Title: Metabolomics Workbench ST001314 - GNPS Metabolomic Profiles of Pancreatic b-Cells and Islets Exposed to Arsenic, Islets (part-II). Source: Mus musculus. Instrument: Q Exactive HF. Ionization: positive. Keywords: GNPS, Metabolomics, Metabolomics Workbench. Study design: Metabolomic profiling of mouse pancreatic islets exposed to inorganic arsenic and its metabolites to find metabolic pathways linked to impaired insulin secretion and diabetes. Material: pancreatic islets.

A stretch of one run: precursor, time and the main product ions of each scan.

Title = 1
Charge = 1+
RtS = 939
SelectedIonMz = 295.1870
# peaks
54.9378 | 4.3 / 60.0809 | 100.0 / 69.0697 | 2.1 / 81.0698 | 2.5 / 84.9596 | 10.7 / 90.9767 | 5.8 / 95.0855 | 3.6 / 97.1015 | 2.6
109.1016 | 2.3 / 158.9643 | 3.3 / 174.8996 | 9.3 / 180.8879 | 3.2 / 190.8727 | 4.7 / 192.9108 | 7.3 / 197.8874 | 2.2 / 201.8629 | 3.3
204.0860 | 3.0 / 208.8831 | 12.5 / 213.8866 | 2.9 / 220.9060 | 3.8 / 225.8846 | 2.4 / 226.8925 | 8.8 / 230.8916 | 2.6 / 236.8773 | 13.9
245.2281 | 2.7 / 248.9000 | 14.6 / 249.9071 | 2.9 / 250.8961 | 13.2 / 254.8863 | 9.5 / 262.9186 | 3.0 / 266.9129 | 10.2 / 267.9173 | 3.1
268.9060 | 10.6 / 280.9182 | 6.2 / 281.9132 | 5.5 / 282.9163 | 3.6

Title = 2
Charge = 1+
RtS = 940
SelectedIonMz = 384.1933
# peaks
53.9343 | 3.5 / 60.0810 | 14.0 / 84.9595 | 5.0 / 90.1070 | 4.6 / 90.9766 | 5.3 / 181.0696 | 5.7 / 272.0697 | 18.7 / 351.4028 | 3.8
357.1719 | 7.4 / 375.1780 | 9.2 / 384.1903 | 100.0

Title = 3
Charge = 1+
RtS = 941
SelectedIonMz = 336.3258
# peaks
55.0544 | 15.3 / 57.0702 | 19.8 / 67.0542 | 24.2 / 69.0699 | 38.4 / 71.0853 | 16.2 / 81.0698 | 51.2 / 83.0855 | 47.1 / 85.1008 | 11.7
89.0599 | 28.9 / 93.0695 | 13.2 / 95.0853 | 61.1 / 97.1009 | 47.9 / 100.0757 | 14.4 / 107.0857 | 17.1 / 109.1012 | 42.8 / 111.1164 | 20.4
114.0916 | 15.6 / 119.0851 | 10.9 / 121.1009 | 23.4 / 123.1165 | 29.2 / 125.0960 | 9.8 / 128.1071 | 10.9 / 133.1041 | 14.9 / 135.1167 | 20.8
137.1321 | 11.4 / 147.1163 | 18.3 / 149.1317 | 13.4 / 151.0949 | 23.7 / 161.1315 | 12.2 / 163.1476 | 10.3 / 175.1480 | 12.0 / 218.8674 | 16.0
301.2890 | 48.7 / 308.8994 | 13.9 / 319.2985 | 100.0 / 336.3281 | 82.4

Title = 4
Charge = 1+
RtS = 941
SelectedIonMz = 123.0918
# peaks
59.9302 | 4.0 / 60.9381 | 4.9 / 76.9327 | 1.4 / 77.9407 | 3.2 / 80.0490 | 0.9 / 81.0695 | 1.7 / 83.0605 | 1.1 / 90.9486 | 1.2
93.9355 | 5.8 / 94.9436 | 5.5 / 95.9511 | 2.0 / 106.9433 | 34.5 / 107.9443 | 1.2 / 108.9591 | 20.0 / 109.9684 | 2.6 / 110.9382 | 0.8
111.9459 | 0.8 / 113.0187 | 0.8 / 118.9430 | 1.0 / 120.9592 | 3.5 / 123.0927 | 100.0

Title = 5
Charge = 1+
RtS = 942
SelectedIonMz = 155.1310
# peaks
60.0810 | 61.4 / 60.9381 | 3.3 / 76.9330 | 2.6 / 77.9410 | 2.0 / 80.9930 | 3.8 / 90.9031 | 2.3 / 90.9479 | 3.9 / 93.9351 | 4.1
94.9437 | 3.5 / 95.0083 | 5.8 / 95.0850 | 2.1 / 99.0032 | 9.2 / 106.9435 | 63.3 / 108.9591 | 69.9 / 108.9899 | 5.8 / 109.9654 | 2.9
111.0232 | 2.5 / 113.0188 | 100.0 / 118.9424 | 5.6 / 120.9592 | 11.0 / 122.9750 | 17.3 / 123.0037 | 10.6 / 124.9540 | 9.9 / 126.9695 | 2.4
127.0017 | 4.8 / 127.0343 | 13.3 / 136.9540 | 7.8 / 138.9698 | 3.1 / 140.9870 | 2.1 / 141.0135 | 57.4

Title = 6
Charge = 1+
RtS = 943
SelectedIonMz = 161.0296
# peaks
95.0083 | 3.1 / 96.9377 | 9.8 / 97.0039 | 6.3 / 113.0189 | 12.7 / 114.9491 | 4.8 / 115.0146 | 100.0 / 119.0176 | 3.2 / 127.0347 | 38.6
129.0303 | 96.8 / 132.9592 | 3.4 / 133.0250 | 9.1 / 146.9741 | 6.2 / 147.0147 | 5.8 / 147.0406 | 7.2

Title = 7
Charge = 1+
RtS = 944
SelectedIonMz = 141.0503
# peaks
82.9471 | 2.7 / 95.0086 | 6.2 / 96.9632 | 8.1 / 99.0035 | 2.9 / 113.0188 | 70.1 / 123.0550 | 2.5 / 127.0344 | 100.0

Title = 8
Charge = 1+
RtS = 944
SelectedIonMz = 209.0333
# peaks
84.9597 | 100.0 / 98.9869 | 3.2 / 100.9583 | 5.3 / 102.9703 | 14.8 / 116.9862 | 2.9 / 120.9809 | 3.1 / 144.9489 | 2.6 / 144.9841 | 7.1
149.0118 | 2.3 / 162.9596 | 4.8 / 162.9953 | 22.9 / 177.0112 | 5.8 / 181.0019 | 2.9

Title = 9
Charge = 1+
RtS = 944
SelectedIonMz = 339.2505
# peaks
60.0812 | 2.4 / 84.9598 | 1.3 / 95.0863 | 1.6 / 97.1012 | 1.4 / 142.9386 | 61.8 / 142.9645 | 2.6 / 153.0532 | 2.7 / 163.1072 | 1.2
181.0838 | 3.3 / 187.0258 | 1.2 / 307.2251 | 1.7 / 311.0441 | 1.8 / 321.2141 | 3.3 / 339.2525 | 100.0

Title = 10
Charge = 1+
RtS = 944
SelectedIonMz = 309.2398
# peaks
56.9656 | 2.1 / 60.0810 | 6.2 / 74.0962 | 3.4 / 85.1011 | 3.0 / 90.9773 | 5.1 / 95.0858 | 3.5 / 111.1172 | 2.3 / 188.8824 | 2.6
206.8919 | 3.5 / 207.8854 | 4.6 / 208.8852 | 3.7 / 224.8979 | 2.7 / 262.8801 | 4.5 / 262.9355 | 6.0 / 263.8787 | 7.3 / 277.2151 | 7.1
280.8904 | 3.4 / 309.2366 | 100.0

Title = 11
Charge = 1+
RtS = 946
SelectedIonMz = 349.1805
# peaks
84.9606 | 1.8 / 272.9856 | 3.0 / 335.1535 | 1.9 / 349.1841 | 100.0

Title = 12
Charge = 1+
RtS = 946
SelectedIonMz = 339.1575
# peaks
60.0808 | 1.2 / 95.0098 | 1.3 / 139.0357 | 1.3 / 142.9385 | 51.8 / 153.0513 | 4.1 / 169.0483 | 1.1 / 181.0831 | 1.6 / 293.0329 | 1.2
321.2034 | 1.3 / 339.1612 | 100.0

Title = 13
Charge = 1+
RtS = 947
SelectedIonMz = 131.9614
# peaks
55.9455 | 20.2 / 56.9426 | 6.6 / 68.9821 | 27.7 / 71.9407 | 3.0 / 72.9374 | 6.5 / 74.9527 | 2.5 / 86.0969 | 4.4 / 86.9926 | 50.2
87.9718 | 3.9 / 90.9477 | 11.3 / 91.0240 | 8.3 / 99.9350 | 38.0 / 101.0082 | 13.0 / 102.9479 | 3.8 / 103.9669 | 4.3 / 104.9635 | 9.7
105.0032 | 83.6 / 108.9586 | 2.2 / 109.0352 | 2.8 / 117.9455 | 72.5 / 119.0187 | 100.0 / 122.9741 | 6.1 / 123.0136 | 18.0 / 131.9610 | 9.3

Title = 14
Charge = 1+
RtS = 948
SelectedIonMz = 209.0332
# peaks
84.9596 | 100.0 / 98.9862 | 2.7 / 100.9581 | 6.1 / 102.9700 | 14.2 / 116.9862 | 3.4 / 120.9811 | 3.4 / 134.9939 | 2.7 / 144.9486 | 2.3
144.9838 | 6.9 / 149.0122 | 2.2 / 162.9591 | 4.3 / 162.9946 | 23.9 / 177.0102 | 6.6 / 181.0028 | 3.4

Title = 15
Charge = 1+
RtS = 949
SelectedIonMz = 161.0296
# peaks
95.0080 | 2.6 / 96.9375 | 9.5 / 97.0039 | 6.1 / 113.0188 | 12.4 / 114.9483 | 5.3 / 115.0145 | 100.0 / 119.0169 | 3.4 / 127.0345 | 41.6
129.0301 | 99.9 / 132.9586 | 3.1 / 133.0246 | 9.5 / 146.9739 | 6.8 / 147.0150 | 5.5 / 147.0409 | 6.9

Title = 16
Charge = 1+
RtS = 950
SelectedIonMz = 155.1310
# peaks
60.0809 | 59.2 / 60.9381 | 2.9 / 76.9327 | 3.1 / 77.9410 | 2.3 / 80.9924 | 2.5 / 90.9030 | 2.8 / 90.9483 | 5.3 / 90.9789 | 2.1
93.9353 | 4.8 / 94.9441 | 3.7 / 95.0083 | 6.2 / 99.0033 | 10.3 / 106.9434 | 71.4 / 107.9446 | 2.6 / 108.9590 | 75.8 / 108.9897 | 6.1
109.9648 | 3.1 / 111.0233 | 2.2 / 113.0188 | 100.0 / 118.9428 | 7.1 / 120.9589 | 10.8 / 122.9748 | 22.1 / 123.0039 | 9.3 / 124.9539 | 12.7
126.9698 | 3.5 / 127.0009 | 5.6 / 127.0345 | 15.2 / 136.9542 | 7.3 / 138.9699 | 3.6 / 140.9399 | 2.7 / 141.0135 | 56.8

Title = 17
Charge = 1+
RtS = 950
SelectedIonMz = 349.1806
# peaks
84.9589 | 2.0 / 90.9769 | 2.3 / 219.0485 | 3.9 / 272.9804 | 3.0 / 289.2065 | 2.3 / 303.1492 | 1.7 / 307.2148 | 3.0 / 335.1496 | 2.6
349.1826 | 100.0

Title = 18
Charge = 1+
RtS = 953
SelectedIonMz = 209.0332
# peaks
84.9596 | 100.0 / 98.9864 | 2.6 / 100.9582 | 6.2 / 102.9700 | 12.6 / 116.9835 | 3.5 / 120.9810 | 3.7 / 134.9942 | 2.6 / 144.9489 | 3.0
144.9841 | 6.7 / 149.0106 | 2.2 / 162.9592 | 4.9 / 162.9944 | 24.1 / 177.0107 | 6.6 / 181.0014 | 3.2

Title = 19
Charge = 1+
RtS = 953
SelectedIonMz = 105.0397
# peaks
60.0447 | 10.5 / 70.0650 | 72.0 / 88.0754 | 100.0 / 91.0569 | 8.2

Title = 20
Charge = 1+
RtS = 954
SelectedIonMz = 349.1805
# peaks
112.9569 | 4.0 / 116.9851 | 9.5 / 131.0006 | 10.3 / 143.0006 | 10.4 / 145.0156 | 8.7 / 158.9955 | 15.7 / 169.0517 | 4.0 / 170.9964 | 10.1
173.0103 | 24.3 / 174.9895 | 22.5 / 177.0049 | 10.3 / 181.0533 | 8.0 / 185.0102 | 7.6 / 187.0287 | 6.2 / 189.0044 | 24.7 / 191.0217 | 5.7
199.0274 | 4.5 / 203.0237 | 4.5 / 213.0450 | 4.2 / 216.9266 | 7.2 / 253.1865 | 10.9 / 271.1957 | 13.5 / 289.2072 | 64.0 / 303.1443 | 37.6
303.2175 | 6.6 / 304.1511 | 4.2 / 306.2199 | 5.4 / 307.2171 | 83.5 / 321.1573 | 35.3 / 321.2330 | 10.6 / 322.1547 | 6.0 / 329.1779 | 3.9
335.1621 | 5.7 / 336.1841 | 3.9 / 339.1695 | 8.3 / 349.1838 | 100.0

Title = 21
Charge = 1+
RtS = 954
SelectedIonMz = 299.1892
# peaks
56.9649 | 4.2 / 267.1623 | 17.7 / 285.1730 | 100.0 / 286.1770 | 4.1 / 299.1869 | 14.0

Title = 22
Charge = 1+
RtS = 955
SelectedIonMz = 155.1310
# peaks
60.0809 | 70.3 / 60.9381 | 3.4 / 77.9409 | 2.4 / 80.9927 | 2.5 / 90.9027 | 3.6 / 90.9485 | 5.3 / 93.9353 | 5.4 / 94.9438 | 4.1
95.0086 | 6.1 / 99.0033 | 10.9 / 106.9435 | 72.8 / 108.9591 | 79.0 / 108.9898 | 6.3 / 109.9647 | 4.0 / 111.0228 | 2.6 / 111.0552 | 2.2
113.0188 | 100.0 / 118.9427 | 6.5 / 120.9591 | 11.9 / 122.9747 | 22.5 / 123.0035 | 8.4 / 124.9542 | 12.3 / 126.9695 | 3.8 / 127.0012 | 5.3
127.0344 | 15.8 / 136.9542 | 9.3 / 138.9698 | 3.6 / 140.9409 | 3.2 / 140.9859 | 4.3 / 141.0135 | 57.4

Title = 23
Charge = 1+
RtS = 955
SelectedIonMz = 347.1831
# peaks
116.9844 | 7.8 / 131.0003 | 10.5 / 143.0007 | 5.3 / 145.0155 | 6.5 / 157.0159 | 6.0 / 158.9952 | 11.8 / 170.9949 | 7.0 / 173.0116 | 17.3
174.9904 | 25.0 / 177.0055 | 12.3 / 181.0520 | 9.4 / 185.0112 | 5.2 / 187.0263 | 6.7 / 189.0055 | 24.1 / 191.0213 | 6.4 / 195.0676 | 5.0
203.0224 | 5.6 / 218.2775 | 6.6 / 253.1916 | 7.8 / 271.1946 | 9.5 / 272.9827 | 5.2 / 285.1725 | 10.3 / 289.2083 | 61.5 / 303.1476 | 28.3
303.2210 | 11.2 / 304.1447 | 4.7 / 305.2188 | 4.5 / 306.2190 | 5.8 / 307.2170 | 100.0 / 317.1612 | 11.2 / 317.2439 | 4.1 / 321.1561 | 40.1
321.2348 | 17.6 / 322.1587 | 7.2 / 335.1643 | 11.7 / 339.1686 | 5.4

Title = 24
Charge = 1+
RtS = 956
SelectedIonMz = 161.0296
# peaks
95.0081 | 2.6 / 96.9376 | 9.1 / 97.0038 | 6.6 / 113.0188 | 11.8 / 114.9487 | 4.4 / 115.0144 | 100.0 / 119.0174 | 2.3 / 127.0344 | 38.9
129.0300 | 93.0 / 132.9583 | 3.1 / 133.0248 | 9.4 / 146.9741 | 5.7 / 147.0144 | 5.5 / 147.0407 | 7.2

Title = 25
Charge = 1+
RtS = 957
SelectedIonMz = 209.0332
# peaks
84.9596 | 100.0 / 98.9861 | 2.7 / 100.9583 | 6.2 / 102.9702 | 14.2 / 116.9829 | 3.1 / 120.9808 | 2.9 / 134.9944 | 2.6 / 144.9487 | 2.5
144.9836 | 6.7 / 162.9592 | 5.1 / 162.9945 | 23.2 / 177.0099 | 6.4 / 181.0029 | 3.0

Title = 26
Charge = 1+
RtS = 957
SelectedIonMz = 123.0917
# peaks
59.9304 | 3.3 / 60.9382 | 5.1 / 76.9328 | 2.0 / 77.9408 | 3.4 / 80.0493 | 0.9 / 81.0696 | 1.5 / 83.0606 | 0.7 / 90.9487 | 1.4
93.9358 | 6.3 / 94.9438 | 4.4 / 95.0854 | 0.8 / 95.9511 | 2.0 / 96.9587 | 0.7 / 106.9434 | 34.4 / 107.9444 | 1.8 / 108.9591 | 17.9
109.9681 | 2.5 / 111.9459 | 0.8 / 112.9537 | 0.7 / 118.9431 | 1.3 / 120.9594 | 3.8 / 123.0926 | 100.0
